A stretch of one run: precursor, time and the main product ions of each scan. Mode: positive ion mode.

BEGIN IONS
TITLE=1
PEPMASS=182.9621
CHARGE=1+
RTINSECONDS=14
162.9939 999
134.9989 773
153.0095 519
172.9780 146
158.9720 131
163.9947 122
176.9828 117
135.9997 108
116.9881 106
144.9830 87
154.0106 65
105.0031 35
END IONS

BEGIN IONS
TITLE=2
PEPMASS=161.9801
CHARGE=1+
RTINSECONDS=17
156.9747 999
157.9754 67
138.9639 59
END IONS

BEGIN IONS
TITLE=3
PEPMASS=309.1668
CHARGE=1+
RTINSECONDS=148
309.1652 999
263.0721 105
281.0813 90
291.1220 62
292.1536 58
132.9068 57
223.9979 51
END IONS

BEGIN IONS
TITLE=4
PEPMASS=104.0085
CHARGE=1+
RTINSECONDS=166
97.0076 999
78.9972 161
99.0033 86
60.9869 67
58.0655 38
END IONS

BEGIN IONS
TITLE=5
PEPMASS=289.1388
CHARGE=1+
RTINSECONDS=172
289.1383 999
90.9767 127
62.9819 72
271.1703 48
135.0799 47
151.8138 39
81.0695 38
113.8496 34
63.0002 34
END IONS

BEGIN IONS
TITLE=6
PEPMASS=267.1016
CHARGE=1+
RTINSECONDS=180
267.0996 999
225.0907 751
249.0908 423
107.0491 343
207.0808 259
221.0966 206
239.1060 147
131.0492 123
145.0648 121
179.0859 90
249.1471 70
173.0587 69
158.0721 67
226.0948 67
248.1233 61
123.0441 53
143.0663 53
152.0517 49
67.9481 46
END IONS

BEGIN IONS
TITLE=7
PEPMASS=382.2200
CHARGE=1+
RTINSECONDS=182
382.2208 999
338.2343 50
57.9842 39
56.0573 33
END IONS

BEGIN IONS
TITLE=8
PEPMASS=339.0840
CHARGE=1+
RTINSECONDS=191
339.0839 999
209.0782 46
END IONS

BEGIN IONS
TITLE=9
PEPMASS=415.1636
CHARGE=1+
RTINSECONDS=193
245.0697 999
263.0803 548
415.1637 320
227.0590 296
246.0733 55
264.0839 36
END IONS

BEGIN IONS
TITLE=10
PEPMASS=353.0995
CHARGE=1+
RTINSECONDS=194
353.0998 999
196.0968 310
84.0808 80
307.2018 61
289.1913 46
299.7909 34
167.8160 32
133.0530 32
267.0197 32
165.9108 32
83.0770 27
145.0373 26
END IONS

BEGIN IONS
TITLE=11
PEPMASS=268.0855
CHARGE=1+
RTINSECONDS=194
245.0695 999
227.0591 538
263.0800 452
107.0490 141
209.0483 71
171.0334 67
189.0433 63
246.0727 62
249.0912 61
221.0966 57
56.9651 38
209.0800 33
END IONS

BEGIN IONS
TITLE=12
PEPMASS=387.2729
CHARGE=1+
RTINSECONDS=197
205.1311 999
178.1201 197
118.0860 137
263.2363 73
88.8821 69
97.0905 67
END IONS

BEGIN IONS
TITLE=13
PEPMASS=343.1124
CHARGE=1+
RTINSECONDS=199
343.1149 999
306.1685 121
325.1127 108
281.1269 75
93.0696 71
100.0758 66
320.9096 65
234.1117 64
END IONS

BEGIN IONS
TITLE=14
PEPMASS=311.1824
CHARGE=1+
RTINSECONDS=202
311.1826 999
293.1361 115
265.0863 80
293.1709 79
247.0753 79
123.0432 77
81.0699 61
195.0995 54
237.0907 50
128.1705 48
288.9786 40
297.2681 39
75.8969 38
END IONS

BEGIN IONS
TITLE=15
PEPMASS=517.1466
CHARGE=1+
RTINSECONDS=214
517.1465 999
473.1562 160
176.0279 58
220.8551 45
301.9409 42
148.9192 42
101.0148 40
END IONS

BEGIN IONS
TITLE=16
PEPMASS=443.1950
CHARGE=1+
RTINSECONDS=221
259.0853 999
277.0959 698
443.1945 334
241.0747 289
118.0863 54
260.0892 52
223.0648 43
160.0965 37
278.0994 34
302.1967 30
END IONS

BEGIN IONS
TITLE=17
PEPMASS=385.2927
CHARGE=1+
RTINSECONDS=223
385.2928 999
123.0422 59
295.7949 53
344.3591 50
END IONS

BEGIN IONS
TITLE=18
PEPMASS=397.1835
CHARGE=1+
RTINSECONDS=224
397.1818 999
123.0417 355
209.0785 322
211.0940 318
300.0992 300
89.8873 299
370.7917 270
186.0460 259
196.7875 251
75.0565 227
51.0754 225
84.0802 225
END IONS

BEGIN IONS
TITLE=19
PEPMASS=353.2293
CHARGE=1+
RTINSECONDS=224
353.2301 999
81.9354 63
END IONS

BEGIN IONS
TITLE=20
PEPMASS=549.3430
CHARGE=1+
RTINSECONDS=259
300.1833 999
299.1752 390
549.3417 261
425.2696 102
301.1877 94
424.2576 67
227.1551 31
END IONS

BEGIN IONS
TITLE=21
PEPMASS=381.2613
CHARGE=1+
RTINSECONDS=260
381.2656 999
293.1375 79
109.1010 78
81.9835 71
END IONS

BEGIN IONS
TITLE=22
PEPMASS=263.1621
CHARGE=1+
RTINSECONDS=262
263.1618 999
214.2166 156
121.1010 92
107.0855 67
64.9777 67
109.8546 59
137.0956 57
107.9151 51
END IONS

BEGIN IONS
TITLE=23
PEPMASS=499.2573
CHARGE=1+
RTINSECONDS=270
305.1271 999
287.1164 997
499.2571 310
269.1059 298
306.1311 71
288.1192 60
213.0793 42
251.0952 40
END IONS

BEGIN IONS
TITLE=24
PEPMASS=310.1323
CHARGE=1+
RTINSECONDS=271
305.1271 999
287.1165 976
269.1057 490
251.0952 104
213.0795 79
239.0956 77
288.1203 76
81.0701 62
306.1312 58
231.0904 51
257.1055 51
310.1357 44
93.0701 34
123.1166 33
270.1096 32
END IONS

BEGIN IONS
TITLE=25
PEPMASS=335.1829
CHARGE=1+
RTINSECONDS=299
335.1826 999
95.0856 54
236.1777 50
END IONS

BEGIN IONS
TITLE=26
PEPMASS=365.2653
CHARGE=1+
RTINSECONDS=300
365.2669 999
110.9628 46
81.0701 44
170.0897 43
288.9440 43
68.8861 42
77.0190 40
86.1126 37
58.0151 37
54.9927 31
END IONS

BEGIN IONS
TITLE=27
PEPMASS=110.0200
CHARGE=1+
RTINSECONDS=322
87.0041 999
96.0093 120
77.9989 84
67.0546 74
72.9374 47
81.0701 33
END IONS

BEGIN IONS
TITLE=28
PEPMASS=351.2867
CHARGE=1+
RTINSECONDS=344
351.2867 999
90.9767 73
185.0700 64
130.8849 60
339.9083 59
302.2153 57
80.0801 45
END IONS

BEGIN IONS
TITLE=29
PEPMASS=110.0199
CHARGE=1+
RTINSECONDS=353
87.0041 999
96.0093 111
77.9989 84
88.0042 43
72.9375 35
90.9475 31
END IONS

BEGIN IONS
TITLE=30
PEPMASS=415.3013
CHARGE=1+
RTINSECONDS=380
415.3032 999
115.0366 376
119.0857 195
397.3114 143
123.0413 44
64.9778 35
90.9769 33
119.0928 32
76.0496 32
END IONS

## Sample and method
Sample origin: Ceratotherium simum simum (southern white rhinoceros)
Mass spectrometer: Q Exactive
Preparation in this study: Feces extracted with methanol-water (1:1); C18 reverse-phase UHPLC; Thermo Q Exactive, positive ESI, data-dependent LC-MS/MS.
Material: feces
Latitude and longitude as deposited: 32.88 N, 117.23 W
Method: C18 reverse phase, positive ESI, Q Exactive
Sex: female
Extract: methanol-water (1:1)
Setting: zoo
Health: healthy
Data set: SD Zoo - Rhino fecal samples 2019
Keywords: Rhino, fecal
